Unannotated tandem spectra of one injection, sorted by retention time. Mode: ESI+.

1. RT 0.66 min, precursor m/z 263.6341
ProductMz: 75.049; 83.059; 84.043; 86.095; 91.061; 93.045; 102.051; 110.070; 110.127; 111.075; 141.066; 143.116; 166.057; 169.060; 178.130; 199.112; 210.100; 227.113; 228.134; 234.127; 251.150; 254.147
I(rel): 4; 6; 100; 31; 3; 6; 10; 97; 3; 7; 16; 7; 6; 8; 5; 7; 4; 52; 4; 3; 7; 4

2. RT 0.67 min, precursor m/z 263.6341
ProductMz: 84.043; 86.095; 102.054; 110.070; 111.074; 113.071; 141.065; 143.115; 157.136; 166.061; 169.061; 199.112; 209.099; 210.102; 223.118; 227.114; 228.123; 244.165; 245.138; 251.153; 254.151; 255.131
I(rel): 100; 28; 14; 90; 9; 4; 7; 8; 4; 10; 10; 19; 7; 3; 3; 34; 8; 3; 5; 4; 5; 6

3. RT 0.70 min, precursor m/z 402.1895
ProductMz: 91.055; 110.071; 112.089; 119.049; 120.082; 129.106; 130.047; 136.075; 137.079; 139.052; 148.059; 155.077; 187.107; 197.134; 235.086; 239.102; 240.103; 244.129; 247.125; 299.139; 327.133; 332.149
I(rel): 5; 4; 3; 9; 2; 4; 4; 100; 10; 2; 3; 2; 5; 4; 3; 21; 5; 11; 2; 34; 6; 3

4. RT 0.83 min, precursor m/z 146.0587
ProductMz: 91.053; 117.057; 118.063; 119.065; 144.075; 146.058
I(rel): 6; 9; 59; 10; 3; 100

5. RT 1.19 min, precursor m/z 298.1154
ProductMz: 81.032; 84.081; 119.048; 119.070; 123.046; 130.082; 134.036; 136.060; 137.079; 139.048; 147.041; 160.075; 167.101; 183.149; 203.101; 217.171; 226.105; 233.152; 244.170; 274.108; 293.154; 296.119
I(rel): 47; 79; 34; 47; 45; 44; 63; 82; 50; 37; 35; 82; 35; 35; 37; 35; 35; 47; 35; 100; 61; 45

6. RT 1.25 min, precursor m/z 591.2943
ProductMz: 86.099; 110.070; 116.071; 131.118; 171.073; 173.125; 185.091; 186.129; 223.157; 235.096; 247.071; 251.144; 265.173; 323.062; 332.144; 333.148; 361.199; 373.181; 425.236; 582.288; 589.313; 591.292
I(rel): 9; 22; 7; 8; 9; 10; 7; 7; 28; 8; 11; 19; 5; 5; 42; 6; 6; 6; 6; 6; 6; 100

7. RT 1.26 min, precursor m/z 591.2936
ProductMz: 86.096; 110.070; 129.100; 157.095; 178.135; 185.087; 223.156; 235.093; 240.134; 251.149; 332.144; 333.149; 334.152; 361.206; 367.192; 460.261; 474.753; 507.310; 518.761; 582.285; 582.799; 591.292
I(rel): 7; 27; 8; 14; 22; 8; 38; 11; 8; 14; 45; 9; 8; 10; 7; 8; 10; 7; 8; 7; 10; 100

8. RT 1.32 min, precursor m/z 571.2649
ProductMz: 127.086; 147.075; 153.940; 155.078; 167.078; 174.037; 187.104; 212.131; 215.085; 215.113; 255.145; 312.165; 313.133; 373.208; 378.180; 405.214; 435.226; 444.528; 477.734; 522.216; 568.166; 571.264
I(rel): 5; 5; 3; 8; 12; 3; 15; 3; 5; 6; 12; 11; 4; 3; 3; 3; 3; 4; 3; 3; 3; 100

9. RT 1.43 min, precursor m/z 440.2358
ProductMz: 86.092; 127.086; 128.087; 136.074; 143.079; 151.999; 155.081; 171.077; 182.093; 183.150; 212.097; 227.106; 240.172; 312.167; 325.191; 326.137; 357.651; 399.190; 411.727; 425.213; 438.667; 440.240
I(rel): 21; 66; 14; 27; 24; 11; 100; 25; 13; 12; 25; 13; 21; 40; 16; 13; 13; 14; 14; 16; 12; 17

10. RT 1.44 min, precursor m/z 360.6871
ProductMz: 84.082; 86.093; 88.036; 110.069; 116.069; 129.099; 135.076; 139.081; 156.073; 176.117; 178.132; 181.111; 207.138; 223.097; 244.130; 245.129; 271.157; 289.155; 303.144; 312.162; 333.060; 360.683
I(rel): 19; 27; 12; 55; 76; 38; 8; 13; 14; 26; 8; 11; 9; 8; 10; 9; 8; 34; 10; 14; 14; 100

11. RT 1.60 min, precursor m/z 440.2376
ProductMz: 86.061; 86.099; 110.070; 123.970; 127.084; 129.100; 136.080; 141.100; 143.083; 146.057; 155.080; 156.073; 181.082; 183.148; 229.144; 268.160; 284.135; 316.138; 368.204; 437.234; 437.671; 440.236
I(rel): 24; 18; 12; 16; 100; 22; 12; 11; 20; 13; 100; 12; 12; 27; 12; 28; 13; 12; 12; 12; 11; 34

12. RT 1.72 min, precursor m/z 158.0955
ProductMz: 86.025; 100.941; 106.991; 113.964; 115.961; 116.975; 117.953; 125.000; 128.969; 129.096; 141.018; 141.956; 143.072; 151.962; 154.059; 158.098
I(rel): 13; 9; 23; 10; 7; 8; 9; 10; 6; 17; 6; 6; 74; 8; 9; 100

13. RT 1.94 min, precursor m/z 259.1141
ProductMz: 84.078; 85.070; 86.065; 86.091; 107.052; 120.080; 129.101; 130.083; 136.073; 148.118; 154.055; 154.074; 159.096; 166.087; 168.138; 170.106; 176.125; 197.068; 233.111; 237.010; 259.112
I(rel): 25; 12; 11; 15; 12; 28; 39; 20; 6; 10; 9; 10; 9; 9; 9; 10; 13; 9; 8; 16; 100

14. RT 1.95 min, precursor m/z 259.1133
ProductMz: 79.053; 84.079; 86.097; 107.031; 112.087; 120.081; 122.078; 125.072; 129.099; 130.066; 132.046; 136.074; 144.085; 147.118; 161.085; 193.136; 197.126; 235.128; 237.930; 241.147; 243.130; 259.114
I(rel): 11; 23; 9; 13; 14; 16; 8; 8; 14; 15; 8; 10; 7; 11; 8; 8; 8; 8; 11; 11; 10; 100

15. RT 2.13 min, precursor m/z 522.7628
ProductMz: 84.043; 84.079; 86.095; 116.073; 120.079; 129.103; 136.075; 143.080; 148.062; 171.075; 185.092; 187.109; 227.104; 235.090; 242.146; 245.083; 332.145; 344.146; 357.179; 392.699; 472.243; 514.251
I(rel): 33; 29; 100; 21; 75; 39; 40; 24; 29; 27; 36; 31; 22; 24; 41; 31; 81; 22; 91; 26; 22; 24

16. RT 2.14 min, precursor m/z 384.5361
ProductMz: 84.044; 84.079; 86.095; 101.069; 110.070; 155.092; 183.149; 211.145; 217.120; 229.149; 235.118; 237.124; 249.097; 259.136; 266.123; 296.160; 315.153; 328.142; 349.183; 363.177; 363.679; 372.861
I(rel): 32; 11; 25; 29; 96; 59; 13; 11; 35; 13; 13; 17; 15; 24; 35; 21; 28; 12; 11; 100; 24; 11

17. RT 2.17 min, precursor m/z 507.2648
ProductMz: 84.080; 110.070; 111.073; 120.079; 129.101; 147.111; 155.092; 217.131; 226.153; 244.164; 245.169; 248.153; 266.161; 371.686; 377.194; 385.682; 395.203; 420.217; 434.211; 438.733; 488.286; 507.264
I(rel): 7; 38; 3; 3; 11; 6; 3; 3; 5; 29; 3; 3; 8; 2; 4; 3; 3; 3; 2; 3; 3; 100

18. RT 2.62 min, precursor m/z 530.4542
ProductMz: 86.121; 116.105; 120.115; 121.118; 127.124; 155.126; 156.130; 183.203; 217.197; 229.221; 230.224; 245.201; 286.259; 287.264; 302.239; 364.294; 383.342; 384.346; 393.329; 443.360; 512.438; 530.454
I(rel): 6; 3; 23; 3; 18; 25; 2; 3; 13; 44; 6; 14; 20; 3; 5; 2; 27; 7; 3; 2; 4; 100

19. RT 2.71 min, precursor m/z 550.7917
ProductMz: 86.095; 116.070; 120.079; 127.086; 133.060; 136.075; 155.081; 183.148; 213.086; 217.132; 230.113; 231.115; 235.143; 240.169; 245.127; 252.132; 263.138; 337.222; 360.192; 365.216; 366.220; 399.200
I(rel): 4; 3; 4; 5; 5; 25; 17; 9; 8; 13; 100; 11; 15; 3; 8; 4; 9; 13; 3; 18; 4; 3

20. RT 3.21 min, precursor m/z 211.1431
ProductMz: 85.064; 86.094; 98.058; 123.078; 138.122; 139.072; 150.095; 153.066; 153.977; 154.076; 164.076; 166.062; 183.148; 190.062; 193.115; 195.108; 211.142
I(rel): 13; 11; 8; 12; 6; 5; 11; 21; 9; 12; 9; 6; 19; 13; 13; 10; 100

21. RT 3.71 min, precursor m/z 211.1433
ProductMz: 86.094; 98.060; 100.075; 114.098; 120.979; 127.008; 153.128; 153.940; 154.073; 155.155; 171.096; 182.109; 183.150; 186.961; 189.005; 194.113; 211.139
I(rel): 24; 13; 6; 7; 8; 10; 7; 19; 21; 8; 12; 10; 16; 9; 8; 7; 100

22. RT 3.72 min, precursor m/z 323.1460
ProductMz: 86.096; 125.019; 135.111; 140.014; 142.998; 144.883; 149.007; 157.077; 177.025; 199.045; 206.026; 213.973; 233.107; 251.130; 252.126; 279.036; 281.048; 290.913; 292.262; 299.095; 304.301; 323.146
I(rel): 8; 6; 9; 9; 6; 7; 7; 7; 7; 8; 10; 11; 6; 7; 7; 9; 10; 7; 9; 8; 8; 100

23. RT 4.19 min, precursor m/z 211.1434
ProductMz: 83.086; 102.969; 114.091; 116.013; 129.076; 138.123; 140.109; 151.061; 151.091; 153.058; 154.072; 170.949; 183.144; 184.110; 207.027; 211.146
I(rel): 11; 7; 7; 13; 8; 8; 7; 11; 11; 7; 18; 9; 4; 9; 6; 100

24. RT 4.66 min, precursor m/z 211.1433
ProductMz: 86.092; 98.055; 142.085; 183.149; 185.162; 186.928; 188.075; 191.058; 192.092; 201.010; 211.146
I(rel): 7; 7; 5; 18; 10; 6; 7; 5; 6; 7; 100

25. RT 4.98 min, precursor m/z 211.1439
ProductMz: 86.098; 98.061; 99.081; 110.058; 114.090; 114.958; 125.990; 150.974; 153.044; 167.153; 172.991; 183.143; 185.160; 193.157; 211.140
I(rel): 14; 12; 8; 10; 13; 5; 11; 9; 7; 8; 12; 6; 9; 12; 100

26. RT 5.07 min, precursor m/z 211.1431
ProductMz: 86.072; 86.094; 98.058; 114.092; 131.930; 149.012; 154.068; 161.048; 185.163; 211.147
I(rel): 4; 8; 16; 8; 5; 6; 15; 10; 5; 100

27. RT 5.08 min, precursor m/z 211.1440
ProductMz: 86.103; 90.898; 98.057; 114.096; 138.124; 154.073; 169.096; 194.120; 195.031; 197.057; 211.145
I(rel): 14; 10; 14; 14; 12; 23; 13; 12; 14; 12; 100

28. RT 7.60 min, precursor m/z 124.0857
ProductMz: 84.943; 107.061; 124.086
I(rel): 4; 5; 100

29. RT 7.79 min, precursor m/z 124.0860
ProductMz: 106.076; 124.087
I(rel): 5; 100

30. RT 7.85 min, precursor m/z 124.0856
ProductMz: 83.060; 115.964; 124.085
I(rel): 5; 4; 100

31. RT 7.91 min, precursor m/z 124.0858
ProductMz: 83.061; 84.052; 124.084
I(rel): 5; 3; 100

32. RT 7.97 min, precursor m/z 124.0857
ProductMz: 83.061; 96.079; 97.076; 105.066; 107.048; 124.085
I(rel): 10; 4; 4; 4; 3; 100

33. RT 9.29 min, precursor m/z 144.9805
ProductMz: 121.964; 123.964; 131.960; 144.980
I(rel): 100; 7; 20; 21

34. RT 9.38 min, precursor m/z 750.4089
ProductMz: 147.113; 175.113; 219.095; 299.028; 331.143; 333.072; 431.124; 471.145; 472.154; 473.161; 487.183; 631.428; 653.319; 693.350; 694.352; 695.346; 709.380; 710.383; 711.382; 712.383; 713.377; 750.400
I(rel): 3; 3; 6; 4; 8; 3; 2; 5; 3; 2; 3; 3; 4; 12; 4; 5; 100; 41; 45; 15; 4; 2

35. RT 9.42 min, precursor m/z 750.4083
ProductMz: 147.115; 175.111; 219.090; 299.022; 315.052; 317.033; 331.149; 332.142; 387.217; 471.151; 472.149; 631.439; 654.327; 693.347; 694.356; 695.347; 696.353; 709.381; 710.387; 711.379; 712.388; 750.416
I(rel): 8; 6; 8; 3; 3; 5; 10; 3; 3; 9; 3; 4; 4; 16; 6; 8; 5; 100; 39; 53; 17; 4

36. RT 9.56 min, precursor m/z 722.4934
ProductMz: 251.047; 327.076; 383.141; 384.148; 439.203; 440.211; 495.266; 496.270; 497.279; 551.330; 552.323; 607.390; 608.398; 663.455; 664.466; 685.437; 686.441; 687.447
I(rel): 8; 15; 12; 2; 20; 8; 41; 12; 3; 7; 4; 21; 10; 62; 23; 100; 32; 3

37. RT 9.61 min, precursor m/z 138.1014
ProductMz: 110.097; 138.099
I(rel): 14; 100

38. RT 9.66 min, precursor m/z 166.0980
ProductMz: 80.947; 83.052; 84.062; 92.046; 107.059; 109.079; 120.079; 124.086; 125.069; 126.102; 126.965; 132.067; 136.098; 137.109; 147.091; 148.073; 148.088; 151.087; 166.095
I(rel): 26; 19; 23; 23; 23; 53; 47; 97; 29; 10; 16; 15; 17; 15; 18; 17; 53; 18; 100

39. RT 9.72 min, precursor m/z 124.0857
ProductMz: 82.065; 83.058; 107.061; 124.086
I(rel): 1; 4; 1; 100

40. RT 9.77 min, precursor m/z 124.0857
ProductMz: 83.059; 84.044; 108.050; 124.086
I(rel): 2; 1; 2; 100

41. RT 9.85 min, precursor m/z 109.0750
ProductMz: 108.042; 109.075
I(rel): 11; 100

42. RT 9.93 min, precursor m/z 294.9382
ProductMz: 83.083; 85.103; 90.975; 104.993; 149.117; 158.962; 163.110; 182.188; 183.176; 183.997; 196.199; 207.083; 208.137; 210.099; 226.256; 226.950; 227.954; 238.080; 241.138; 254.286; 259.144; 293.200
I(rel): 11; 7; 100; 8; 9; 51; 10; 10; 12; 10; 11; 12; 11; 8; 7; 15; 8; 5; 13; 14; 7; 6

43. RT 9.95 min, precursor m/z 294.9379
ProductMz: 90.976; 97.099; 111.114; 123.046; 153.157; 158.961; 159.967; 167.188; 179.062; 182.190; 198.222; 226.939; 227.121; 239.107; 242.186; 254.291; 262.114; 293.129; 293.178; 293.210; 293.264
I(rel): 100; 12; 15; 12; 10; 20; 8; 8; 11; 8; 13; 22; 13; 8; 11; 22; 11; 8; 7; 21; 7

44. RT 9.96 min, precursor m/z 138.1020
ProductMz: 81.041; 81.055; 84.052; 85.072; 97.076; 109.075; 120.079; 121.077; 122.070; 138.100
I(rel): 5; 7; 7; 4; 6; 5; 4; 8; 6; 100

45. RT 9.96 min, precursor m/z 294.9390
ProductMz: 83.084; 90.977; 97.099; 111.116; 112.115; 119.088; 154.171; 158.961; 159.969; 185.096; 194.078; 197.083; 226.956; 227.039; 228.949; 233.093; 238.076; 252.946; 254.284; 255.290; 257.240; 293.273
I(rel): 6; 100; 18; 8; 10; 6; 11; 38; 7; 6; 9; 8; 11; 5; 8; 7; 8; 8; 21; 7; 6; 11

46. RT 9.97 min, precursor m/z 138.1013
ProductMz: 80.046; 81.058; 96.066; 96.081; 112.111; 121.039; 122.087; 123.070; 138.102
I(rel): 5; 5; 6; 8; 5; 5; 4; 6; 100

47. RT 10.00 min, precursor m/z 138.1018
ProductMz: 95.057; 97.078; 98.070; 109.073; 110.097; 116.973; 122.071; 138.101
I(rel): 8; 15; 9; 11; 8; 6; 9; 100

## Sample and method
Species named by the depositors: Homo sapiens
Instrument: maXis
This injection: method: C18 reverse phase, positive ESI, maXis Impact HD; strain: Bacteroides dorei CL02T00C15; medium: brain heart infusion broth; material: culture supernatant; setting: anaerobic; extract: SPE, 100% methanol elution
Title: HMP cultures full set
Keywords: bacteria, cultures, gut
